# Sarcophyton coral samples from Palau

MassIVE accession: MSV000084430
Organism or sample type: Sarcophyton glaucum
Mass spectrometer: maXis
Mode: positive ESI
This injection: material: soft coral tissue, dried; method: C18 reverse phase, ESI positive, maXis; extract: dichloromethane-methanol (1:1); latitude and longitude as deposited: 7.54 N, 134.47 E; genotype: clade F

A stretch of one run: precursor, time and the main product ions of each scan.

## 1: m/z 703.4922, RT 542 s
262.2376	1,
337.1699	1,
397.1910	1,
448.2417	1,
449.2554	1,
451.2775	23,
452.2807	7,
453.2821	1,
567.4329	1,
701.4751	2,
703.4927	100

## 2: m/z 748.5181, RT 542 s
107.0554	2,
161.1107	2,
169.9708	2,
175.1264	2,
184.0527	71,
185.0545	3,
186.0582	2,
215.1255	2,
313.2644	2,
339.1828	2,
359.2517	2,
361.2659	3,
383.3625	2,
392.2863	2,
428.3664	4,
430.2903	3,
431.2928	2,
446.2806	5,
465.2527	2,
472.3722	4,
509.1855	5,
544.3999	2,
624.4953	9,
625.4998	6,
684.5179	29,
685.5248	13,
686.5311	2,
687.4832	9,
688.4880	11,
689.5079	4,
690.4998	2,
699.4478	2,
745.4937	8,
746.4988	5,
746.6000	3,
748.5184	100

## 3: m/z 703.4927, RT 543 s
137.0329	1,
280.1318	1,
315.2154	1,
397.1895	1,
449.2619	2,
450.2617	1,
451.2767	30,
452.2796	10,
453.2811	1,
567.4363	1,
701.4763	6,
703.4924	100

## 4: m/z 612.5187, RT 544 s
84.9952	17,
95.0538	2,
97.0694	1,
109.0722	2,
121.0735	3,
123.0890	2,
125.0683	1,
144.0755	4,
151.1248	1,
165.1403	2,
171.0408	1,
177.1416	7,
193.1381	4,
195.1549	9,
213.1643	1,
239.2205	5,
257.2334	5,
295.1780	8,
296.1801	2,
297.1934	29,
298.1985	5,
323.1885	2,
337.1674	3,
339.1836	1,
353.1641	2,
355.1796	5,
356.1837	1,
356.2728	2,
357.1938	9,
359.2068	2,
593.4177	2,
594.4194	1,
609.4173	5,
610.4216	3,
610.5008	15,
612.5194	100

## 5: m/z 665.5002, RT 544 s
101.9409	3,
129.9761	22,
135.0893	2,
137.0335	11,
147.9887	95,
148.9918	2,
175.1264	2,
177.0690	3,
189.0686	3,
203.0854	3,
262.2397	2,
282.2614	3,
300.2783	7,
381.1957	7,
411.2816	3,
500.4842	4,
518.4971	2,
538.5182	30,
539.5229	12,
540.4731	94,
541.4761	38,
542.4799	5,
558.4836	100,
559.4860	38,
560.4943	7,
607.4102	5,
647.4919	2,
663.4581	3,
665.4996	96

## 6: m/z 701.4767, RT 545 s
93.0413	1,
133.0755	1,
137.0321	1,
177.0692	1,
189.1416	1,
285.2278	1,
313.2629	2,
326.2074	1,
327.2139	1,
337.1700	2,
338.1685	1,
349.2014	1,
369.1919	1,
377.2005	5,
378.2048	1,
397.1912	3,
398.1962	1,
399.2057	2,
449.2610	18,
450.2642	4,
451.2736	5,
452.2768	1,
463.2166	1,
518.4921	1,
544.3997	1,
565.4197	2,
601.4214	3,
602.4254	2,
629.4164	6,
630.4205	3,
631.4208	1,
698.4715	3,
699.4370	1,
699.4775	1,
699.5260	1,
701.4758	100

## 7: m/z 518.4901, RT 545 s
79.0200	6,
80.0256	5,
81.0364	3,
91.0217	7,
93.0364	6,
95.0517	5,
107.0563	6,
120.0616	3,
121.0739	7,
123.0891	4,
131.0590	4,
133.0728	9,
134.0770	4,
137.0724	4,
141.0443	3,
145.0808	7,
147.0916	3,
152.0523	3,
159.0914	3,
161.1119	3,
185.0559	3,
256.2445	5,
262.2389	25,
263.2384	7,
280.2489	63,
281.2542	14,
282.2583	3,
334.3011	11,
464.3572	3,
500.4785	100,
501.4820	34,
502.4816	8,
515.3990	3,
516.2338	3,
516.3632	4,
518.4894	59

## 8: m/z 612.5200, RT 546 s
81.0362	1,
83.0523	1,
84.9951	18,
93.0390	1,
95.0536	2,
97.0707	3,
109.0711	1,
111.0510	1,
111.0868	2,
121.0740	2,
125.0674	1,
144.0763	4,
171.0402	1,
177.1419	7,
178.1460	1,
193.1397	2,
195.1545	5,
196.1544	1,
239.2207	5,
240.2202	1,
257.2321	4,
258.2363	1,
275.2433	1,
295.1784	2,
297.1942	22,
298.1985	4,
353.1602	1,
355.1779	4,
356.2690	1,
357.1943	4,
359.2101	4,
609.4225	4,
609.6817	1,
610.4107	3,
610.5051	7,
612.5189	100

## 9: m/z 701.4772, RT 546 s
121.0734	2,
137.0334	3,
175.0896	3,
177.0705	4,
184.0520	3,
189.0691	3,
280.2533	3,
311.2445	2,
313.2606	4,
355.0644	5,
369.1968	2,
371.0966	3,
377.2016	12,
383.2693	2,
397.1913	6,
399.2132	3,
401.2244	2,
427.2800	3,
430.2230	3,
448.2473	3,
449.2593	21,
450.2644	6,
451.2731	10,
452.2811	3,
463.2192	3,
601.4208	6,
629.4178	11,
630.4133	3,
637.4449	3,
643.4816	2,
697.4833	3,
698.4681	28,
698.5938	4,
699.4702	14,
699.5858	3,
701.4756	100

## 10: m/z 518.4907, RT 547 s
81.0351	5,
91.0232	6,
95.0535	9,
96.0514	3,
97.0339	3,
97.0708	4,
107.0572	5,
109.0724	3,
119.0573	6,
133.0733	4,
147.0896	3,
161.1093	4,
181.0623	3,
184.8700	3,
185.1130	3,
191.0882	3,
198.1089	3,
207.0844	3,
245.2096	5,
256.2506	4,
262.2395	17,
263.1453	4,
263.2417	7,
280.2516	36,
281.2571	4,
334.3006	15,
500.4785	100,
501.4809	38,
502.4853	6,
515.3537	4,
518.4894	32

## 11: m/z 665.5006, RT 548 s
101.9407	3,
129.9760	17,
147.9884	87,
159.0948	2,
165.9986	3,
262.2394	3,
280.2473	3,
282.2638	3,
300.2761	11,
350.3698	3,
381.1961	3,
382.1984	2,
397.1935	5,
416.3111	3,
518.4917	3,
538.5180	36,
539.5217	14,
540.4726	95,
541.4761	37,
542.4788	6,
558.4839	95,
559.4864	41,
560.4932	9,
607.4075	4,
662.4693	2,
663.4417	3,
665.4988	100

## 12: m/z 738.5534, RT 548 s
95.0537	9,
109.0708	15,
146.9565	9,
184.0512	22,
215.1611	10,
231.1964	10,
243.1943	36,
244.1969	10,
260.2234	100,
261.2243	18,
263.2233	11,
278.2321	27,
279.2421	12,
280.2495	74,
281.2527	16,
344.2816	11,
361.2652	18,
376.3129	43,
377.3153	11,
394.3258	21,
449.2632	19,
450.2682	11,
451.2731	9,
494.4730	13,
510.4618	24,
522.4663	33,
523.4708	12,
540.4766	33,
541.4821	16,
558.4851	55,
559.4906	25,
679.4690	14,
680.4724	11,
720.5445	10,
735.4957	18,
736.5334	35
